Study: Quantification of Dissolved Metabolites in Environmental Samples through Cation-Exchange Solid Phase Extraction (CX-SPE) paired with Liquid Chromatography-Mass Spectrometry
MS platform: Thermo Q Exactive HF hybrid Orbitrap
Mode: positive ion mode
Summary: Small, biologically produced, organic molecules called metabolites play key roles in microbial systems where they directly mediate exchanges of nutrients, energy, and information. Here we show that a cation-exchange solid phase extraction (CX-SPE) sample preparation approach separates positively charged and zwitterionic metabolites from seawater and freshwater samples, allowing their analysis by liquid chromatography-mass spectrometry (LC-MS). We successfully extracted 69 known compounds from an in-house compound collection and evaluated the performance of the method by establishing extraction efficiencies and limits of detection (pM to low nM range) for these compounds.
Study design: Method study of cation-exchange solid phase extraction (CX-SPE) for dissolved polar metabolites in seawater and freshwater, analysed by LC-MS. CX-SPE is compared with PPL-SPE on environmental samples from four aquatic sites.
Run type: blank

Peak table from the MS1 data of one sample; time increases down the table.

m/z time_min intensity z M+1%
132.102 6.06 1.4e5 - -
324.077 6.06 3.0e4 - -
156.102 6.06 2.8e4 - -
154.123 6.06 2.5e4 - -
108.081 6.06 2.0e4 - -
105.045 6.08 1.4e5 - -
257.165 6.08 6.9e4 - -
371.229 6.08 3.1e4 - -
172.153 6.08 2.7e4 - -
203.110 6.08 2.5e4 - -
275.104 6.08 2.0e4 - -
211.116 6.08 2.0e4 - -
410.375 6.08 1.7e4 - -
124.112 6.08 1.6e4 - -
668.157 6.09 3.2e4 - -
451.117 6.09 3.0e4 - -
151.012 6.09 2.0e4 - -
370.186 6.09 1.9e4 - -
105.034 6.09 1.8e4 - -
152.107 6.09 1.8e4 - -
84.045 6.09 1.7e4 - -
73.085 6.09 1.7e4 - -
442.275 6.11 5.8e4 - -
457.069 6.11 4.5e4 - -
318.123 6.11 4.1e4 - -
181.034 6.11 2.5e4 - -
182.118 6.11 2.2e4 - -
297.192 6.11 2.2e4 - -
252.138 6.11 1.8e4 - -
209.129 6.11 1.8e4 - -
435.087 6.13 4.5e4 - -
179.118 6.13 2.4e4 - -
138.055 6.13 2.3e4 - -
101.108 6.13 2.0e4 - -
277.155 6.13 2.0e4 - -
286.202 6.13 1.9e4 - -
352.260 6.13 1.9e4 - -
172.133 6.14 2.5e4 - -
148.112 6.14 2.0e4 - -
678.996 6.14 1.9e4 - -
245.981 6.16 1.0e5 - -
222.113 6.16 9.9e4 - -
343.296 6.16 6.2e4 - -
302.244 6.16 6.0e4 - -
366.211 6.16 2.5e4 - -
213.160 6.16 2.2e4 - -
397.398 6.16 2.0e4 - -
406.057 6.16 2.0e4 - -
91.042 6.16 2.0e4 - -
224.128 6.16 1.7e4 - -
210.113 6.17 1.5e5 - -
315.218 6.17 2.7e4 - -
132.056 6.17 2.2e4 - -
385.197 6.19 2.4e4 - -
108.056 6.19 2.1e4 - -
187.079 6.20 7.7e4 - -
157.134 6.20 2.0e4 - -
461.273 6.20 2.0e4 - -
301.203 6.20 1.9e4 - -
188.128 6.20 1.6e4 - -
329.171 6.25 2.2e4 - -
322.165 6.25 1.9e4 - -
229.126 6.25 1.6e4 - -
141.984 6.25 1.6e4 - -
94.053 6.27 2.4e4 - -
505.121 6.27 2.2e4 - -
237.124 6.27 2.1e4 - -
240.142 6.27 1.9e4 - -
244.154 6.27 1.8e4 - -
678.996 6.27 1.7e4 - -
230.118 6.27 1.7e4 - -
140.959 6.28 2.7e4 - -
207.124 6.28 2.6e4 - -
152.071 6.28 2.4e4 - -
172.153 6.28 2.3e4 - -
398.125 6.30 2.6e4 - -
154.050 6.30 2.3e4 - -
164.107 6.30 2.1e4 - -
250.941 6.30 1.9e4 - -
73.065 6.30 1.8e4 - -
352.047 6.31 3.3e4 - -
228.033 6.31 2.5e4 - -
163.087 6.31 2.2e4 - -
198.113 6.33 3.1e4 - -
234.185 6.33 2.2e4 - -
336.326 6.35 6.0e4 - -
154.098 6.35 4.4e4 - -
162.103 6.35 3.8e4 - -
410.374 6.35 3.5e4 - -
175.098 6.35 2.6e4 - -
139.098 6.35 2.6e4 - -
114.067 6.35 2.5e4 - -
181.109 6.35 2.3e4 - -
540.535 6.35 2.1e4 - -
152.118 6.35 2.1e4 - -
141.102 6.35 1.8e4 - -
167.118 6.35 1.7e4 - -
277.155 6.36 2.7e4 - -
102.067 6.36 2.3e4 - -
308.197 6.36 2.1e4 - -
399.972 6.36 1.9e4 - -
410.184 6.38 2.2e4 - -
512.504 6.38 2.1e4 - -
280.170 6.38 1.9e4 - -
195.027 6.39 9.6e4 - -
126.078 6.39 2.8e4 - -
436.343 6.39 2.7e4 - -
111.081 6.39 1.9e4 - -
113.060 6.39 1.9e4 - -
180.113 6.39 1.8e4 - -
314.018 6.39 1.7e4 - -
420.121 6.41 9.7e4 - -
185.165 6.41 7.6e4 - -
141.066 6.41 6.6e4 - -
411.261 6.41 3.3e4 - -
198.186 6.41 2.9e4 - -
150.091 6.41 2.3e4 - -
366.211 6.41 2.1e4 - -
318.301 6.41 1.9e4 - -
275.104 6.41 1.7e4 - -
380.174 6.43 9.0e4 - -
294.033 6.43 3.3e4 - -
149.060 6.43 2.8e4 - -
397.398 6.43 2.2e4 - -
225.123 6.43 2.1e4 - -
388.197 6.43 2.1e4 - -
279.159 6.43 2.1e4 - -
224.092 6.43 2.0e4 - -
213.160 6.43 1.9e4 - -
258.169 6.43 1.8e4 - -
108.081 6.43 1.7e4 - -
150.027 6.44 7.1e4 - -
166.975 6.44 6.1e4 - -
188.032 6.44 3.4e4 - -
148.039 6.44 2.8e4 - -
216.124 6.44 2.3e4 - -
158.097 6.44 2.2e4 - -
302.139 6.44 2.1e4 - -
148.112 6.44 2.0e4 - -
135.044 6.44 1.8e4 - -
166.050 6.46 5.7e4 - -
506.206 6.46 3.8e4 - -
211.108 6.46 3.4e4 - -
372.961 6.46 2.4e4 - -
84.045 6.46 2.4e4 - -
98.061 6.46 2.3e4 - -
208.170 6.46 2.3e4 - -
151.033 6.46 2.2e4 - -
289.249 6.46 2.0e4 - -
243.142 6.46 1.9e4 - -
109.102 6.47 2.5e4 - -
352.260 6.47 1.9e4 - -
122.060 6.49 2.9e4 - -
550.709 6.49 2.9e4 - -
398.265 6.49 2.4e4 - -
101.035 6.49 2.3e4 - -
217.107 6.49 2.2e4 - -
113.084 6.49 2.2e4 - -
112.062 6.49 1.9e4 - -
105.045 6.51 1.3e5 - -
178.086 6.51 5.1e4 - -
186.222 6.51 4.3e4 - -
91.051 6.51 3.0e4 - -
222.076 6.51 2.6e4 - -
226.046 6.51 2.6e4 - -
182.129 6.51 2.3e4 - -
288.144 6.51 2.2e4 - -
182.118 6.51 2.1e4 - -
240.123 6.52 2.4e4 - -
132.056 6.52 2.0e4 - -
191.129 6.52 1.9e4 - -
61.068 6.52 1.9e4 - -
178.058 6.54 2.6e4 - -
227.110 6.54 2.3e4 - -
209.129 6.54 2.2e4 - -
212.164 6.54 1.8e4 - -
152.107 6.54 1.8e4 - -
136.051 6.55 3.1e4 - -
188.128 6.55 2.9e4 - -
154.086 6.55 2.2e4 - -
238.108 6.55 2.2e4 - -
202.108 6.55 2.0e4 - -
82.066 6.55 1.9e4 - -
117.066 6.55 1.8e4 - -
175.017 6.57 4.7e4 - -
344.228 6.57 2.0e4 - -
163.123 6.57 1.9e4 - -
171.085 6.57 1.7e4 - -
161.096 6.57 1.6e4 - -
167.118 6.58 1.8e4 - -
237.094 6.60 4.5e4 - -
227.028 6.62 4.2e4 - -
226.036 6.63 7.8e4 - -
96.058 6.63 3.2e4 - -
474.145 6.63 3.1e4 - -
275.104 6.63 2.2e4 - -
366.211 6.63 2.2e4 - -
179.118 6.63 2.2e4 - -
113.084 6.63 2.2e4 - -
100.087 6.63 2.1e4 - -
192.123 6.63 2.0e4 - -
227.764 6.63 2.0e4 - -
656.254 6.65 7.6e4 - -
467.147 6.65 3.2e4 - -
358.163 6.65 3.1e4 - -
168.066 6.65 2.9e4 - -
313.144 6.65 2.4e4 - -
216.096 6.65 2.3e4 - -
680.480 6.65 2.2e4 - -
227.183 6.65 1.8e4 - -
233.915 6.65 1.7e4 - -
405.200 6.67 8.6e4 - -
210.074 6.67 7.4e4 - -
261.152 6.67 2.7e4 - -
144.928 6.67 2.7e4 - -
213.160 6.67 2.5e4 - -
148.097 6.67 2.4e4 - -
105.074 6.67 2.2e4 - -
189.020 6.67 2.1e4 - -
397.398 6.67 2.1e4 - -
82.053 6.67 1.9e4 - -
140.959 6.67 1.8e4 - -
180.113 6.67 1.7e4 - -
339.621 6.68 1.0e5 - -
249.124 6.68 6.5e4 - -
131.163 6.68 3.1e4 - -
243.105 6.68 2.9e4 - -
297.192 6.68 2.1e4 - -
227.110 6.68 2.0e4 - -
212.033 6.70 1.1e5 - -
133.064 6.70 4.9e4 - -
170.081 6.70 3.4e4 - -
237.123 6.70 3.0e4 - -
251.223 6.70 2.5e4 - -
126.055 6.70 2.2e4 - -
102.067 6.70 2.0e4 - -
136.076 6.70 1.9e4 - -
301.203 6.70 1.7e4 - -
189.095 6.71 3.9e4 - -
314.180 6.71 1.9e4 - -
183.113 6.71 1.8e4 - -
131.118 6.71 1.7e4 - -
188.071 6.73 4.6e4 - -
232.062 6.73 3.7e4 - -
340.123 6.73 3.1e4 - -
550.709 6.73 3.1e4 - -
114.055 6.73 3.0e4 - -
132.066 6.73 2.3e4 - -
444.167 6.73 1.7e4 - -
172.097 6.73 1.6e4 - -
199.181 6.74 9.3e4 - -
292.036 6.74 9.2e4 - -
503.124 6.74 6.5e4 - -
256.059 6.74 6.0e4 - -
461.140 6.74 4.3e4 - -
167.082 6.74 2.8e4 - -
657.255 6.74 2.5e4 - -
138.055 6.74 2.0e4 - -
284.186 6.76 7.0e4 - -
447.160 6.76 5.5e4 - -
252.049 6.76 3.8e4 - -
126.078 6.76 3.6e4 - -
251.055 6.76 3.3e4 - -
244.264 6.76 1.9e4 - -
412.390 6.78 7.3e4 - -
180.109 6.78 6.2e4 - -
103.087 6.78 5.6e4 - -
80.948 6.78 4.2e4 - -
117.103 6.78 3.9e4 - -
354.337 6.78 3.8e4 - -
117.066 6.78 2.7e4 - -
114.067 6.78 2.2e4 - -
167.118 6.78 2.2e4 - -
78.956 6.78 2.0e4 - -
308.197 6.78 1.8e4 - -
101.108 6.79 2.9e4 - -
399.972 6.79 1.9e4 - -
104.107 6.79 1.9e4 - -
160.108 6.79 1.6e4 - -
445.667 6.81 3.0e4 - -
229.199 6.81 2.2e4 - -
182.118 6.81 1.8e4 - -
139.075 6.81 1.7e4 - -
132.056 6.82 2.1e4 - -
182.129 6.82 1.9e4 - -
89.072 6.84 1.2e5 - -
185.038 6.84 3.2e4 - -
199.079 6.84 3.0e4 - -
245.150 6.84 1.8e4 - -
344.228 6.84 1.8e4 - -
163.017 6.85 7.3e4 - -
181.034 6.85 2.6e4 - -
154.086 6.85 2.4e4 - -
141.114 6.85 2.2e4 - -
127.106 6.85 1.8e4 - -
392.192 6.85 1.7e4 - -
312.144 6.85 1.6e4 - -
159.077 6.87 1.5e5 - -
668.157 6.87 8.0e4 - -
140.118 6.87 5.8e4 - -
179.035 6.87 5.5e4 - -
438.179 6.87 4.3e4 - -
556.661 6.87 3.1e4 - -
97.992 6.87 2.2e4 - -
158.097 6.87 2.1e4 - -
137.046 6.89 8.5e4 - -
286.249 6.89 4.2e4 - -
245.113 6.89 3.4e4 - -
244.118 6.89 2.3e4 - -
108.081 6.89 2.1e4 - -
200.164 6.89 2.0e4 - -
680.481 6.89 1.9e4 - -
250.941 6.89 1.8e4 - -
286.176 6.89 1.8e4 - -
674.107 6.89 1.8e4 - -
315.158 6.89 1.7e4 - -
211.297 6.90 5.0e4 - -
212.898 6.90 4.8e4 - -
258.156 6.90 3.6e4 - -
313.144 6.90 2.6e4 - -
126.086 6.90 2.3e4 - -
238.108 6.90 2.1e4 - -
318.301 6.90 2.1e4 - -
288.207 6.90 1.9e4 - -
233.915 6.90 1.9e4 - -
457.069 6.92 1.7e5 1 18
185.129 6.92 2.6e4 - -
247.166 6.92 2.1e4 - -
372.961 6.92 2.0e4 - -
218.211 6.92 1.7e4 - -
277.155 6.92 1.7e4 - -
680.060 6.93 4.7e4 - -
79.042 6.93 3.5e4 - -
274.165 6.93 2.5e4 - -
297.192 6.93 2.3e4 - -
540.535 6.93 2.0e4 - -
184.133 6.93 1.9e4 - -
184.170 6.93 1.9e4 - -
171.076 6.93 1.8e4 - -
127.050 6.95 2.7e4 - -
224.100 6.95 2.7e4 - -
140.071 6.95 2.6e4 - -
658.079 6.95 2.4e4 - -
170.118 6.96 3.0e4 - -
246.145 6.96 2.6e4 - -
232.137 6.96 2.6e4 - -
156.102 6.96 2.4e4 - -
579.277 6.96 2.1e4 - -
73.066 6.96 2.0e4 - -
91.042 6.96 1.9e4 - -
235.913 6.96 1.7e4 - -
170.093 6.96 1.6e4 - -
474.269 6.98 4.9e4 - -
435.087 6.98 3.0e4 - -
120.081 6.98 2.9e4 - -
484.053 6.98 2.8e4 - -
120.056 6.98 2.8e4 - -
67.030 6.98 2.6e4 - -
216.124 6.98 2.2e4 - -
102.067 6.98 2.1e4 - -
213.160 6.98 2.0e4 - -
247.976 6.98 2.0e4 - -
240.123 6.98 2.0e4 - -
302.223 6.98 1.9e4 - -
111.081 6.98 1.7e4 - -
446.991 6.99 1.3e5 1 20
425.009 6.99 9.5e4 - -
219.043 6.99 6.9e4 - -
162.113 6.99 6.5e4 - -
96.056 6.99 4.8e4 - -
420.053 6.99 4.6e4 - -
265.025 6.99 3.5e4 - -
84.081 6.99 2.9e4 - -
172.153 6.99 2.8e4 - -
422.202 6.99 2.6e4 - -
381.239 6.99 2.5e4 - -
153.077 6.99 2.4e4 - -
453.190 6.99 2.3e4 - -
138.055 6.99 2.3e4 - -
512.504 6.99 2.2e4 - -
475.297 6.99 2.2e4 - -
279.159 6.99 2.1e4 - -
352.260 6.99 1.9e4 - -
84.045 6.99 1.7e4 - -
290.073 7.01 5.6e4 - -
368.050 7.01 3.8e4 - -
643.045 7.01 2.6e4 - -
136.076 7.01 2.4e4 - -
223.999 7.01 2.4e4 - -
289.176 7.01 2.1e4 - -
139.075 7.01 2.0e4 - -
269.057 7.01 1.9e4 - -
118.123 7.03 1.5e5 - -
468.973 7.03 1.0e5 - -
243.044 7.03 8.2e4 - -
403.027 7.03 6.8e4 - -
144.102 7.03 5.7e4 - -
261.955 7.03 5.4e4 - -
252.138 7.03 4.2e4 - -
648.000 7.03 3.4e4 - -
